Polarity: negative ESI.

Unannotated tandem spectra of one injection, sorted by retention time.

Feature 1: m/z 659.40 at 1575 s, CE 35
| peak_mz | abundance |
| ----- | ----- |
| 589.86 | 0.02 |
| 590.92 | 0.02 |
| 599.29 | 1.00 |
| 600.26 | 0.34 |
| 612.85 | 0.03 |
| 613.75 | 0.03 |

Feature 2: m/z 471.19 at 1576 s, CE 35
| peak_mz | abundance |
| ----- | ----- |
| 148.98 | 0.04 |
| 161.01 | 0.17 |
| 220.83 | 1.00 |
| 263.12 | 0.04 |
| 306.09 | 0.04 |
| 412.92 | 0.02 |
| 424.10 | 0.08 |
| 424.91 | 0.13 |
| 425.93 | 0.03 |
| 427.01 | 0.07 |
| 428.06 | 0.03 |

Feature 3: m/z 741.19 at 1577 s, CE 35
| peak_mz | abundance |
| ----- | ----- |
| 228.38 | 0.02 |
| 255.05 | 0.10 |
| 271.01 | 0.20 |
| 272.03 | 0.03 |
| 272.95 | 0.05 |
| 297.00 | 0.02 |
| 298.81 | 0.06 |
| 299.95 | 1.00 |
| 300.99 | 0.58 |
| 301.94 | 0.08 |
| 325.05 | 0.05 |
| 343.11 | 0.16 |
| 355.09 | 0.03 |
| 373.06 | 0.03 |
| 465.08 | 0.03 |
| 475.00 | 0.23 |
| 476.10 | 0.06 |
| 547.04 | 0.05 |
| 548.15 | 0.02 |
| 573.29 | 0.07 |
| 590.43 | 0.03 |
| 591.03 | 0.49 |
| 592.15 | 0.13 |
| 595.11 | 0.02 |
| 609.08 | 0.88 |
| 610.06 | 0.26 |
| 610.97 | 0.02 |
| 651.12 | 0.03 |
| 697.24 | 0.03 |
| 723.11 | 0.13 |
| 724.02 | 0.04 |

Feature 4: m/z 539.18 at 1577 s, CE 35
| peak_mz | abundance |
| ----- | ----- |
| 168.83 | 0.07 |
| 186.67 | 0.05 |
| 198.86 | 0.12 |
| 228.84 | 0.09 |
| 258.78 | 0.02 |
| 288.81 | 1.00 |
| 491.86 | 0.05 |
| 492.93 | 0.11 |
| 494.10 | 0.10 |
| 494.88 | 0.22 |
| 495.82 | 0.02 |
| 521.49 | 0.03 |

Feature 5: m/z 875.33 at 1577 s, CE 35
| peak_mz | abundance |
| ----- | ----- |
| 625.76 | 0.04 |
| 668.07 | 0.12 |
| 709.98 | 0.23 |
| 727.82 | 1.00 |
| 827.33 | 0.03 |
| 828.68 | 0.96 |

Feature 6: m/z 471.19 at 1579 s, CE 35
| peak_mz | abundance |
| ----- | ----- |
| 148.90 | 0.06 |
| 160.95 | 0.18 |
| 202.83 | 0.02 |
| 220.84 | 1.00 |
| 263.09 | 0.04 |
| 276.99 | 0.03 |
| 305.13 | 0.03 |
| 306.33 | 0.05 |
| 334.80 | 0.04 |
| 403.19 | 0.09 |
| 424.22 | 0.07 |
| 424.86 | 0.15 |
| 425.87 | 0.05 |
| 426.93 | 0.10 |

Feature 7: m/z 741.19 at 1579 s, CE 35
| peak_mz | abundance |
| ----- | ----- |
| 229.06 | 0.03 |
| 242.97 | 0.02 |
| 255.05 | 0.10 |
| 271.01 | 0.19 |
| 272.08 | 0.04 |
| 273.07 | 0.04 |
| 298.85 | 0.09 |
| 299.98 | 1.00 |
| 300.98 | 0.58 |
| 302.07 | 0.05 |
| 325.02 | 0.04 |
| 343.01 | 0.18 |
| 344.03 | 0.02 |
| 373.03 | 0.05 |
| 475.06 | 0.22 |
| 476.15 | 0.04 |
| 481.31 | 0.03 |
| 547.23 | 0.09 |
| 573.06 | 0.06 |
| 591.07 | 0.42 |
| 592.04 | 0.13 |
| 609.02 | 0.73 |
| 610.11 | 0.20 |
| 693.09 | 0.03 |
| 694.79 | 0.03 |
| 697.34 | 0.03 |
| 698.18 | 0.02 |
| 723.23 | 0.13 |
| 724.20 | 0.05 |

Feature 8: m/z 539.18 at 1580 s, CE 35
| peak_mz | abundance |
| ----- | ----- |
| 168.89 | 0.05 |
| 186.78 | 0.05 |
| 198.90 | 0.11 |
| 228.79 | 0.15 |
| 258.89 | 0.03 |
| 270.87 | 0.03 |
| 287.37 | 0.02 |
| 288.79 | 1.00 |
| 402.53 | 0.02 |
| 470.01 | 0.05 |
| 480.71 | 0.04 |
| 491.93 | 0.09 |
| 492.93 | 0.11 |
| 493.94 | 0.06 |
| 494.97 | 0.30 |
| 496.95 | 0.02 |

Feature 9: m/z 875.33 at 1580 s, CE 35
| peak_mz | abundance |
| ----- | ----- |
| 625.70 | 0.04 |
| 668.02 | 0.11 |
| 709.98 | 0.21 |
| 727.78 | 1.00 |
| 827.94 | 0.08 |
| 828.72 | 0.85 |

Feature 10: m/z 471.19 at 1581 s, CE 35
| peak_mz | abundance |
| ----- | ----- |
| 137.03 | 0.05 |
| 142.93 | 0.02 |
| 148.98 | 0.06 |
| 161.03 | 0.23 |
| 175.18 | 0.03 |
| 188.83 | 0.03 |
| 218.72 | 0.04 |
| 219.72 | 0.03 |
| 220.89 | 1.00 |
| 263.22 | 0.07 |
| 277.17 | 0.02 |
| 286.77 | 0.02 |
| 304.94 | 0.06 |
| 306.01 | 0.14 |
| 306.99 | 0.05 |
| 332.89 | 0.07 |
| 334.81 | 0.07 |
| 340.30 | 0.02 |
| 353.15 | 0.03 |
| 364.71 | 0.06 |
| 367.21 | 0.03 |
| 383.30 | 0.02 |
| 384.96 | 0.04 |
| 396.01 | 0.02 |
| 401.85 | 0.05 |
| 403.22 | 0.08 |
| 404.04 | 0.05 |
| 407.05 | 0.10 |
| 412.89 | 0.05 |
| 419.80 | 0.02 |
| 423.91 | 0.13 |
| 424.88 | 0.66 |
| 425.81 | 0.08 |
| 426.79 | 0.24 |
| 451.57 | 0.03 |
| 453.04 | 0.05 |

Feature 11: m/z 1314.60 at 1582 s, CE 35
| peak_mz | abundance |
| ----- | ----- |
| 1268.28 | 1.00 |

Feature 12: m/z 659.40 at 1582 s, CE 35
| peak_mz | abundance |
| ----- | ----- |
| 589.97 | 0.02 |
| 590.84 | 0.02 |
| 591.89 | 0.03 |
| 599.33 | 1.00 |
| 600.28 | 0.35 |
| 613.04 | 0.02 |
